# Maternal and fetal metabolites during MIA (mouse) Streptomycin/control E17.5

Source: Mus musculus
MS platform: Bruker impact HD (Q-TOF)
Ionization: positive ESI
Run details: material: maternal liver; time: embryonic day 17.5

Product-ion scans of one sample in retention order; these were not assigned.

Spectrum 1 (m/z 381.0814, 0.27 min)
381.081 = 999
203.055 = 62
202.068 = 21
174.895 = 19
379.136 = 13
204.051 = 12
205.954 = 12
344.907 = 12
332.812 = 11
122.068 = 11
203.933 = 10
264.853 = 10
252.100 = 9
214.842 = 9
222.975 = 9
379.168 = 9
323.005 = 8
362.192 = 8

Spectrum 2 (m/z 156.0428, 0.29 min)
156.043 = 999
110.071 = 128
112.052 = 37
130.069 = 20
144.043 = 20
139.053 = 15
111.052 = 13
112.076 = 11
123.056 = 10
138.052 = 9

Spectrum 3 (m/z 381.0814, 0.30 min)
381.082 = 999
379.121 = 155
203.052 = 94
112.049 = 45
379.166 = 36
244.091 = 30
137.050 = 23
133.097 = 22
252.109 = 20
204.064 = 19
256.083 = 19
250.068 = 18
297.109 = 17
364.123 = 17
220.106 = 17
249.016 = 17
118.082 = 16
233.092 = 16

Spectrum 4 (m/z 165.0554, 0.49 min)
120.080 = 999
147.046 = 477
165.054 = 450
123.047 = 339
119.052 = 141
93.074 = 108
84.960 = 102
149.056 = 93
133.034 = 90
123.073 = 87
124.038 = 87
148.981 = 75
95.048 = 63
91.056 = 57

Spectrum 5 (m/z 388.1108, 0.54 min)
379.105 = 999
370.099 = 625
130.049 = 387
177.032 = 318
127.040 = 294
132.099 = 275
245.068 = 177
165.056 = 169
380.096 = 169
182.084 = 160
231.048 = 128
346.083 = 121
386.144 = 121
315.079 = 119
361.104 = 110
145.051 = 108
371.103 = 108
386.106 = 106

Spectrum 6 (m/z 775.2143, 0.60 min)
775.213 = 999
177.033 = 322
421.086 = 310
355.071 = 288
306.076 = 228
484.118 = 221
231.041 = 199
550.130 = 188
757.196 = 156
475.092 = 150
243.046 = 127
130.053 = 125
276.148 = 119
274.090 = 118
592.140 = 110
758.225 = 109
288.069 = 105
194.082 = 101

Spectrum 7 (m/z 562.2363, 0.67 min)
276.145 = 999
294.155 = 906
230.139 = 323
295.156 = 202
277.149 = 192
258.138 = 177
137.046 = 118
132.102 = 80
248.148 = 76
168.101 = 61
259.135 = 56
159.029 = 45
220.078 = 44
560.613 = 40
166.087 = 38
398.079 = 34
281.040 = 32
560.148 = 32

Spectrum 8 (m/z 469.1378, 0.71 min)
460.135 = 999
451.124 = 684
145.048 = 620
137.046 = 591
166.088 = 293
452.130 = 249
177.033 = 241
307.104 = 239
127.039 = 204
379.107 = 199
442.121 = 190
224.042 = 180
356.042 = 172
356.079 = 165
238.072 = 157
208.056 = 155
386.102 = 153
120.083 = 145

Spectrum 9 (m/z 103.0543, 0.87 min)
103.054 = 999
97.028 = 266
76.020 = 65
85.016 = 36

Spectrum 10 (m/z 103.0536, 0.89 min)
103.054 = 999
88.025 = 212
79.018 = 107
77.035 = 81
78.990 = 69
100.032 = 33

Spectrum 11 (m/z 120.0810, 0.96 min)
120.080 = 999
93.034 = 86

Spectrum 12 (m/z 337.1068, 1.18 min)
337.103 = 999
182.996 = 274
136.060 = 173
219.021 = 169
236.027 = 161
317.182 = 139
226.046 = 128
318.120 = 128
291.077 = 124
293.031 = 113
259.114 = 105
294.094 = 105
110.058 = 101
141.064 = 101
261.986 = 98
308.051 = 98
314.078 = 98
136.042 = 94

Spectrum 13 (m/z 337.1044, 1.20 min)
337.105 = 999
314.902 = 185
136.061 = 152
309.037 = 111
133.061 = 90
319.153 = 87
282.199 = 84
136.032 = 81
201.008 = 81
308.985 = 81
325.072 = 81
115.060 = 76
316.194 = 76
335.181 = 76
109.027 = 73
243.087 = 73
219.077 = 71
280.991 = 68

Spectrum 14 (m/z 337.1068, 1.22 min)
337.105 = 999
164.984 = 168
182.997 = 161
201.007 = 139
309.031 = 112
192.090 = 97
317.784 = 90
219.014 = 88
213.035 = 85
236.045 = 85
297.208 = 85
309.088 = 85
327.049 = 85
166.053 = 83
263.086 = 83
109.101 = 80
309.944 = 78
317.989 = 76

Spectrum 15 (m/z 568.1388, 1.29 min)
550.124 = 999
231.044 = 341
177.034 = 280
421.093 = 204
347.093 = 186
211.078 = 180
565.177 = 149
233.059 = 146
318.036 = 134
130.051 = 128
245.061 = 128
140.023 = 125
161.109 = 107
241.063 = 104
367.151 = 104
368.150 = 100
213.031 = 97
238.075 = 94

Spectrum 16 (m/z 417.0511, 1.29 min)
309.026 = 999
201.009 = 705
164.988 = 298
148.112 = 285
182.996 = 285
381.164 = 259
415.123 = 232
184.003 = 215
327.038 = 193
251.046 = 184
415.210 = 171
149.116 = 158
338.201 = 153
399.159 = 149
379.133 = 145
174.100 = 140
85.026 = 136
217.065 = 127

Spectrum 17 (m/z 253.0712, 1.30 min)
127.038 = 999
164.988 = 167
201.005 = 167
128.045 = 151
219.017 = 146
182.996 = 114
148.112 = 79
176.125 = 69
228.058 = 59
178.087 = 56
165.986 = 55
98.069 = 50
222.079 = 50
216.084 = 42
217.052 = 42
175.092 = 40
221.035 = 35
253.074 = 35

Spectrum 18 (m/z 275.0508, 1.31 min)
149.021 = 999
201.007 = 209
264.154 = 157
225.993 = 144
167.007 = 126
272.044 = 100
182.999 = 96
212.104 = 96
258.059 = 92
113.034 = 87
184.949 = 83
97.031 = 79
148.035 = 79
150.025 = 79
216.074 = 79
255.095 = 79
256.115 = 79
151.038 = 74

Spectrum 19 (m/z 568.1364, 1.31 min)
550.129 = 999
177.033 = 468
231.043 = 382
551.126 = 229
235.015 = 177
306.077 = 157
185.039 = 145
245.063 = 143
421.085 = 137
136.041 = 123
130.051 = 109
142.027 = 105
566.179 = 103
131.001 = 97
243.044 = 96
529.196 = 92
552.122 = 92
441.133 = 90

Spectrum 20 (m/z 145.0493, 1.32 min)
145.048 = 999
119.021 = 203
122.020 = 203
99.048 = 130
84.051 = 103
109.028 = 103
100.072 = 92
127.034 = 92
133.044 = 77
84.953 = 73
126.977 = 54

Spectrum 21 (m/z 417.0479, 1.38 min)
309.026 = 999
201.006 = 731
164.980 = 442
148.114 = 404
219.015 = 404
182.998 = 387
399.184 = 280
291.014 = 276
327.040 = 259
164.104 = 196
315.132 = 191
112.091 = 179
310.029 = 179
345.138 = 170
400.190 = 170
363.154 = 166
415.140 = 166
308.992 = 149

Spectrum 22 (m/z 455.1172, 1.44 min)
455.118 = 999
293.061 = 239
366.129 = 98
275.053 = 73
352.067 = 73
256.046 = 68
145.056 = 66
392.088 = 66
140.071 = 64
227.023 = 64
234.075 = 64
191.073 = 60
286.985 = 60
291.069 = 60
318.964 = 60
363.060 = 60
346.969 = 58
338.102 = 55

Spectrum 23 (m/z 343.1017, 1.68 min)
343.099 = 999
137.047 = 146
229.797 = 146
181.052 = 132
314.864 = 132
254.052 = 128
170.088 = 124
195.087 = 121
283.059 = 121
318.187 = 110
144.077 = 106
177.012 = 106
219.074 = 106
185.038 = 102
325.988 = 102
136.056 = 91
165.093 = 91
187.108 = 88

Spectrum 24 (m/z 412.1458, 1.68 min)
412.145 = 999
136.060 = 473
223.020 = 125
137.070 = 105
369.005 = 96
297.004 = 93
139.129 = 85
253.067 = 82
282.071 = 82
331.950 = 82
123.117 = 74
392.157 = 74
254.136 = 68
379.023 = 68
410.142 = 68
410.183 = 68
410.233 = 68
281.072 = 62

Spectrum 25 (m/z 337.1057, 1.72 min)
337.103 = 999
244.951 = 161
335.153 = 123
177.996 = 111
150.997 = 105
252.055 = 96
205.099 = 91
282.878 = 79
281.132 = 76
263.002 = 73
306.140 = 73
326.076 = 73
193.055 = 70
240.054 = 70
201.009 = 67
213.089 = 67
217.795 = 67
288.976 = 67

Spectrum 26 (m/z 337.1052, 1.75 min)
337.106 = 999
176.999 = 150
205.098 = 108
182.047 = 90
301.130 = 90
221.034 = 81
263.139 = 78
307.066 = 75
150.061 = 72
203.048 = 72
267.093 = 69
295.033 = 69
148.115 = 66
290.118 = 66
97.028 = 63
136.062 = 60
223.053 = 60
244.954 = 60

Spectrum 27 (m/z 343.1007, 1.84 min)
343.099 = 999
181.047 = 370
163.077 = 129
298.138 = 122
341.282 = 122
282.097 = 115
209.035 = 111
262.073 = 93
182.077 = 83
221.031 = 79
234.990 = 79
269.042 = 75
229.162 = 72
251.028 = 72
189.051 = 65
229.068 = 65
251.170 = 65
271.071 = 61

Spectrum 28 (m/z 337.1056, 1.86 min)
337.107 = 999
207.006 = 82
201.051 = 79
323.817 = 79
252.068 = 77
262.067 = 77
263.000 = 77
291.011 = 77
335.118 = 74
335.159 = 71
247.045 = 68
85.029 = 65
316.243 = 65
320.135 = 62
128.067 = 60
192.954 = 60
231.021 = 60
240.111 = 60

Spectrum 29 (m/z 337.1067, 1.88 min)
337.103 = 999
195.051 = 145
175.997 = 137
188.096 = 130
263.012 = 130
209.093 = 123
205.104 = 119
329.199 = 119
331.217 = 119
110.975 = 115
269.042 = 111
200.041 = 108
85.029 = 104
258.068 = 104
320.058 = 104
191.003 = 97
208.088 = 97
278.978 = 97

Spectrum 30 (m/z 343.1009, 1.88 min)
343.104 = 999
137.045 = 117
249.130 = 107
181.042 = 85
151.022 = 73
249.066 = 73
249.032 = 66
304.823 = 64
155.085 = 62
159.070 = 60
148.113 = 58
171.000 = 58
134.042 = 55
198.082 = 55
268.093 = 53
251.027 = 51
134.102 = 45
260.150 = 45

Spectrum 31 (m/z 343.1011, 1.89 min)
343.103 = 999
136.062 = 113
302.368 = 93
154.028 = 90
218.963 = 88
137.031 = 80
96.046 = 75
130.088 = 73
181.049 = 73
273.117 = 70
130.047 = 65
154.048 = 65
163.074 = 60
179.875 = 60
185.032 = 55
299.078 = 53
134.060 = 50
341.203 = 50

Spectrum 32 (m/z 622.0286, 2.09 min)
622.030 = 999
540.009 = 110
475.996 = 45
526.511 = 29
477.989 = 27
393.968 = 25
246.920 = 21
311.951 = 21
333.961 = 21
269.935 = 20
413.981 = 19
475.956 = 18
245.937 = 18
291.940 = 17
384.111 = 17
293.082 = 16
391.981 = 16
285.951 = 15

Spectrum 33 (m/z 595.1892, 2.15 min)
271.081 = 999
127.043 = 393
127.024 = 174
241.071 = 152
243.090 = 134
345.051 = 134
165.050 = 120
128.039 = 110
193.051 = 104
139.041 = 93
433.144 = 93
253.075 = 91
259.941 = 91
302.081 = 83
495.049 = 83
119.048 = 80
478.567 = 80
178.058 = 77

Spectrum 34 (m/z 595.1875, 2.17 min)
271.080 = 999
127.040 = 517
253.073 = 258
241.073 = 168
489.094 = 168
522.671 = 131
461.071 = 121
272.097 = 118
443.736 = 115
441.918 = 109
508.061 = 106
127.011 = 100
307.109 = 93
515.341 = 93
167.037 = 90
579.174 = 90
487.564 = 87
592.177 = 87

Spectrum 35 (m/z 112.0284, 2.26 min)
112.028 = 999
93.020 = 479
99.023 = 356
84.016 = 245
98.008 = 112
88.024 = 108
100.032 = 84
84.084 = 66

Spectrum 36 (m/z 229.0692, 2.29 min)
229.071 = 999
115.054 = 112
186.967 = 105
117.072 = 102
131.076 = 99
181.950 = 96
177.982 = 93
183.048 = 84
85.066 = 74
157.041 = 74
173.986 = 74
147.993 = 71
116.068 = 68
128.949 = 65
175.043 = 59
209.059 = 59
136.955 = 56
153.134 = 56

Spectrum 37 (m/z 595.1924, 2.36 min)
271.081 = 999
241.074 = 488
127.038 = 464
433.135 = 186
208.069 = 159
167.033 = 151
253.066 = 147
369.057 = 143
385.041 = 143
223.067 = 135
405.986 = 131
428.070 = 123
166.975 = 115
193.049 = 115
534.203 = 115
177.052 = 111
434.144 = 111
548.019 = 111

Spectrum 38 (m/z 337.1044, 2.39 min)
337.105 = 999
301.034 = 169
263.006 = 162
145.050 = 141
317.068 = 127
194.940 = 123
207.083 = 95
281.055 = 95
201.170 = 91
335.147 = 88
213.009 = 84
321.107 = 84
204.012 = 81
202.084 = 77
290.098 = 77
182.984 = 74
185.992 = 70
136.077 = 67

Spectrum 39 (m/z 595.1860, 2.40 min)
271.085 = 999
127.038 = 454
241.068 = 386
225.083 = 149
272.090 = 118
109.032 = 112
325.120 = 112
412.147 = 112
111.047 = 100
274.087 = 96
365.145 = 93
401.027 = 90
244.043 = 87
277.023 = 84
376.013 = 84
397.175 = 84
437.041 = 84
143.033 = 81

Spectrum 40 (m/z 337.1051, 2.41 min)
337.106 = 999
199.807 = 128
306.040 = 109
258.053 = 95
335.197 = 92
291.026 = 89
289.081 = 87
309.152 = 84
236.166 = 75
252.942 = 75
214.139 = 70
220.067 = 70
321.193 = 70
176.076 = 67
274.064 = 67
326.079 = 67
193.071 = 64
266.138 = 64

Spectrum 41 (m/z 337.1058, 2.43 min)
337.108 = 999
276.104 = 118
112.120 = 115
244.030 = 106
318.156 = 92
163.058 = 90
306.054 = 90
326.081 = 87
234.035 = 84
259.968 = 84
289.077 = 81
282.005 = 78
110.063 = 76
136.078 = 76
227.027 = 70
163.088 = 67
187.027 = 64
203.076 = 62

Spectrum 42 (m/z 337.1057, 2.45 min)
337.105 = 999
263.010 = 135
251.007 = 121
243.095 = 114
335.130 = 114
288.986 = 110
226.039 = 107
179.998 = 103
112.993 = 100
223.052 = 100
279.023 = 100
108.079 = 96
273.745 = 92
319.206 = 92
264.997 = 89
160.098 = 85
250.069 = 85
318.133 = 85

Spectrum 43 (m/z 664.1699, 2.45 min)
664.174 = 999
437.153 = 380
566.184 = 297
335.093 = 123
535.141 = 109
231.043 = 107
567.229 = 107
548.185 = 104
177.035 = 97
439.157 = 90
385.167 = 88
455.126 = 88
568.197 = 76
576.087 = 76
289.163 = 74
149.076 = 72
462.815 = 72
166.108 = 70

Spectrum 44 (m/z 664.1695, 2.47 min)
664.170 = 999
566.198 = 330
437.158 = 232
231.044 = 214
177.034 = 185
293.102 = 130
568.194 = 118
567.195 = 110
535.139 = 84
381.138 = 77
157.111 = 73
164.075 = 73
635.087 = 73
214.125 = 69
622.038 = 69
337.104 = 67
273.046 = 65
337.039 = 63

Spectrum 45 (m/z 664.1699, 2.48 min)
664.171 = 999
566.192 = 699
437.151 = 662
177.033 = 289
293.102 = 273
567.206 = 230
262.135 = 132
501.113 = 103
184.094 = 98
571.089 = 93
381.159 = 85
568.165 = 85
426.065 = 82
526.515 = 82
556.607 = 80
233.034 = 77
438.130 = 77
143.088 = 74

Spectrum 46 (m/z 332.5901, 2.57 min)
149.059 = 999
84.044 = 554
284.105 = 400
246.084 = 371
292.095 = 371
130.052 = 354
266.044 = 251
159.034 = 200
113.029 = 194
275.103 = 194
217.072 = 188
261.117 = 188
142.085 = 171
273.151 = 171
184.104 = 166
245.096 = 166
183.120 = 160
114.057 = 154

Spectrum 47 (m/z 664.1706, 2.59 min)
664.173 = 999
566.194 = 148
437.153 = 95
293.101 = 79
177.032 = 71
567.197 = 65
231.042 = 64
535.124 = 58
288.063 = 44
294.105 = 42
566.151 = 41
335.085 = 39
261.124 = 35
438.155 = 35
204.045 = 28
130.048 = 26
259.108 = 26
254.076 = 23

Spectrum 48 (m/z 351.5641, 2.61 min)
223.047 = 999
287.041 = 805
181.026 = 510
320.057 = 510
287.071 = 449
216.055 = 398
140.045 = 377
201.007 = 367
226.109 = 347
259.020 = 347
271.062 = 336
151.013 = 326
201.982 = 285
123.056 = 265
231.016 = 265
330.064 = 265
206.998 = 255
224.037 = 255

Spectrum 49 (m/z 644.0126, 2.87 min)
644.013 = 999
483.177 = 210
236.933 = 134
457.007 = 115
483.916 = 115
266.982 = 107
369.996 = 107
389.090 = 103
419.943 = 103
557.011 = 103
402.886 = 100
340.959 = 96
526.522 = 96
318.151 = 92
145.074 = 88
298.092 = 84
144.876 = 77
314.870 = 73

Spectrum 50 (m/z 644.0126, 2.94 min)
644.010 = 999
246.958 = 138
565.001 = 125
327.043 = 117
563.120 = 109
641.219 = 109
554.908 = 105
349.085 = 101
446.464 = 97
310.226 = 93
293.042 = 85
293.065 = 81
402.969 = 73
453.014 = 73
495.014 = 73
386.918 = 69
472.398 = 69
492.981 = 65

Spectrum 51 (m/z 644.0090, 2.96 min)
644.006 = 999
127.045 = 235
522.024 = 185
551.513 = 175
143.034 = 170
481.380 = 170
448.394 = 135
569.124 = 120
209.019 = 110
302.922 = 110
303.002 = 110
392.107 = 110
481.078 = 110
318.996 = 105
549.948 = 100
551.958 = 100
365.004 = 95
247.109 = 90

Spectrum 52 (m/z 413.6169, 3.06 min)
356.133 = 999
177.035 = 456
142.090 = 401
142.050 = 315
184.094 = 315
235.108 = 315
303.771 = 291
320.090 = 268
259.112 = 260
130.086 = 252
199.111 = 252
355.416 = 244
220.057 = 236
259.016 = 228
271.152 = 228
362.917 = 228
388.687 = 228
279.069 = 220

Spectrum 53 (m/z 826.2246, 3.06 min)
826.224 = 999
503.164 = 383
437.156 = 206
259.112 = 203
535.127 = 196
213.123 = 161
504.170 = 161
743.182 = 150
808.210 = 124
772.186 = 120
184.097 = 117
357.086 = 106
630.225 = 106
243.042 = 92
566.206 = 85
438.150 = 81
742.183 = 79
293.106 = 74

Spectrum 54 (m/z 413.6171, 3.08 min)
356.124 = 999
356.156 = 349
131.053 = 307
365.127 = 296
180.069 = 270
347.122 = 270
259.109 = 227
293.241 = 217
292.101 = 206
245.098 = 201
355.176 = 190
208.059 = 185
357.126 = 185
157.107 = 174
138.049 = 169
388.107 = 169
97.027 = 164
218.074 = 164

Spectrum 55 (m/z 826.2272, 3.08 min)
826.220 = 999
503.166 = 364
437.155 = 331
259.106 = 202
194.085 = 165
535.133 = 153
808.203 = 127
243.043 = 124
772.189 = 111
504.178 = 108
184.098 = 102
293.093 = 97
171.988 = 76
809.233 = 75
743.175 = 73
274.094 = 72
664.163 = 67
472.213 = 64

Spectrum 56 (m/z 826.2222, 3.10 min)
826.228 = 999
503.161 = 606
772.196 = 263
504.168 = 256
699.175 = 216
271.078 = 189
259.109 = 181
808.213 = 181
742.176 = 165
535.123 = 153
238.071 = 150
359.110 = 150
243.034 = 145
656.214 = 138
213.118 = 134
187.079 = 126
438.159 = 126
451.018 = 122

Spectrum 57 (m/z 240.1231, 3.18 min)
240.125 = 999
108.045 = 249
123.085 = 161
194.079 = 161
95.049 = 133
202.033 = 109
131.049 = 95
192.072 = 88
101.025 = 84
109.030 = 84
167.020 = 84
166.053 = 67
224.116 = 67
169.989 = 63
180.047 = 60
195.125 = 60
123.049 = 53

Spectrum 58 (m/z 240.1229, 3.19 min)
240.121 = 999
126.055 = 321
221.051 = 164
109.101 = 156
200.033 = 140
179.087 = 115
194.071 = 115
167.036 = 86
133.082 = 82
152.036 = 78
213.977 = 74
122.062 = 70
193.044 = 70

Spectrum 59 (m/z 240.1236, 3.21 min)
240.123 = 999
108.046 = 234
126.057 = 210
115.044 = 173
127.043 = 164
182.092 = 164
226.989 = 99
149.016 = 90
121.075 = 86
188.070 = 86
198.976 = 86
188.919 = 74
221.051 = 62

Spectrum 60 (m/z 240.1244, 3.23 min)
240.123 = 999
147.060 = 86
222.073 = 73
154.960 = 67
163.043 = 57
207.106 = 57
135.115 = 52
95.083 = 50
127.032 = 44
223.053 = 44
208.037 = 42
108.041 = 40
191.985 = 40
223.102 = 38
221.031 = 25
213.028 = 23

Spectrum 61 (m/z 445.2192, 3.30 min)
445.215 = 999
391.188 = 199
409.200 = 197
127.038 = 168
248.143 = 158
220.121 = 148
443.186 = 146
277.163 = 133
361.178 = 129
146.099 = 125
427.211 = 117
160.110 = 107
144.078 = 96
173.076 = 92
355.170 = 92
318.078 = 90
427.241 = 88
425.161 = 86

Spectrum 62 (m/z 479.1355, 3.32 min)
136.061 = 999
178.050 = 820
479.137 = 692
470.246 = 366
137.062 = 231
464.569 = 200
391.203 = 183
344.075 = 178
179.050 = 171
126.056 = 169
196.051 = 164
134.059 = 159
127.037 = 155
145.054 = 155
477.217 = 145
458.233 = 140
326.126 = 138
219.018 = 136

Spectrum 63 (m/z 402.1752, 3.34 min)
240.123 = 999
126.058 = 82
229.157 = 67
150.058 = 55
241.128 = 51
383.167 = 51
174.140 = 47
346.026 = 47
181.068 = 46
244.017 = 46
257.086 = 46
313.145 = 46
156.068 = 44
254.029 = 44
400.158 = 44
360.113 = 42
134.106 = 40
277.240 = 40

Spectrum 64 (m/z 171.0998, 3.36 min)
171.101 = 999
125.096 = 170
136.006 = 138
136.038 = 134
148.019 = 125
126.094 = 112
130.011 = 107
140.045 = 107
165.013 = 103
149.943 = 80

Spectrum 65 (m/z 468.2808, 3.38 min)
468.282 = 999
369.216 = 488
169.134 = 400
272.159 = 350
197.127 = 323
466.193 = 212
136.076 = 191
228.071 = 151
465.188 = 143
429.063 = 132
137.045 = 130
120.082 = 117
438.399 = 117
127.044 = 114
441.716 = 111
370.214 = 106
423.183 = 106
461.231 = 106

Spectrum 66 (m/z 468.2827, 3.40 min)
468.284 = 999
465.187 = 738
369.214 = 470
303.137 = 378
197.132 = 330
465.247 = 295
169.134 = 281
272.162 = 281
285.115 = 230
305.114 = 227
448.235 = 206
288.127 = 182
365.221 = 179
459.251 = 175
129.058 = 158
304.078 = 155
357.132 = 144
91.053 = 141

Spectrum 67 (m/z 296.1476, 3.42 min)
296.149 = 999
182.086 = 204
284.088 = 182
152.078 = 142
265.139 = 119
204.104 = 99
252.063 = 94
183.086 = 88
251.109 = 88
96.083 = 85
221.040 = 85
254.068 = 85
276.152 = 85
264.970 = 82
175.124 = 79
108.052 = 77
226.101 = 77
236.118 = 77

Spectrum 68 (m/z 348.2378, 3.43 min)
348.241 = 999
123.120 = 249
329.113 = 236
85.028 = 232
329.193 = 128
294.145 = 111
200.130 = 82
331.195 = 82
185.084 = 80
136.040 = 78
305.114 = 78
257.094 = 76
146.102 = 72
202.089 = 69
318.143 = 69
329.005 = 69
346.121 = 69
129.075 = 67

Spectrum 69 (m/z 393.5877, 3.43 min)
127.039 = 999
136.062 = 609
348.071 = 464
244.111 = 125
343.183 = 101
314.118 = 97
391.192 = 91
390.459 = 89
128.037 = 87
324.127 = 87
386.725 = 87
359.135 = 85
162.066 = 83
162.117 = 83
269.109 = 81
377.955 = 79
382.156 = 77
274.079 = 75

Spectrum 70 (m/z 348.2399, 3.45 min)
329.114 = 999
348.237 = 695
331.136 = 491
123.119 = 286
209.129 = 286
239.077 = 251
265.154 = 251
202.108 = 245
169.127 = 239
193.140 = 228
312.105 = 216
263.177 = 210
268.153 = 210
275.079 = 210
111.044 = 204
226.069 = 199
157.079 = 187
269.092 = 187

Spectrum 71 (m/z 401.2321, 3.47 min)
401.229 = 999
129.102 = 293
326.687 = 268
399.651 = 233
399.220 = 205
84.082 = 201
301.876 = 180
208.106 = 166
225.093 = 148
380.837 = 141
242.189 = 138
116.066 = 134
145.064 = 134
376.860 = 134
378.759 = 131
363.198 = 127
84.042 = 124
261.122 = 120

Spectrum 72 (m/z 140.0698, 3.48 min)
140.072 = 999
108.043 = 421
80.047 = 104
121.015 = 89
120.013 = 71

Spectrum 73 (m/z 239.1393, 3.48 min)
221.128 = 999
239.141 = 906
175.125 = 496
190.061 = 114
176.123 = 95
107.064 = 83
108.043 = 83
161.103 = 75
119.061 = 72
162.093 = 70
187.112 = 70
123.057 = 65
145.966 = 62
163.112 = 59
163.974 = 57
80.052 = 54
191.992 = 52
210.093 = 52

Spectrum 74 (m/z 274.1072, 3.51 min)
274.111 = 999
108.043 = 197
139.989 = 169
120.065 = 116
191.159 = 109
174.011 = 102
263.050 = 98
80.049 = 95
192.048 = 95
251.052 = 95
173.941 = 91
255.128 = 91
97.028 = 88
217.065 = 88
104.057 = 84
228.050 = 81
257.127 = 81
272.089 = 81
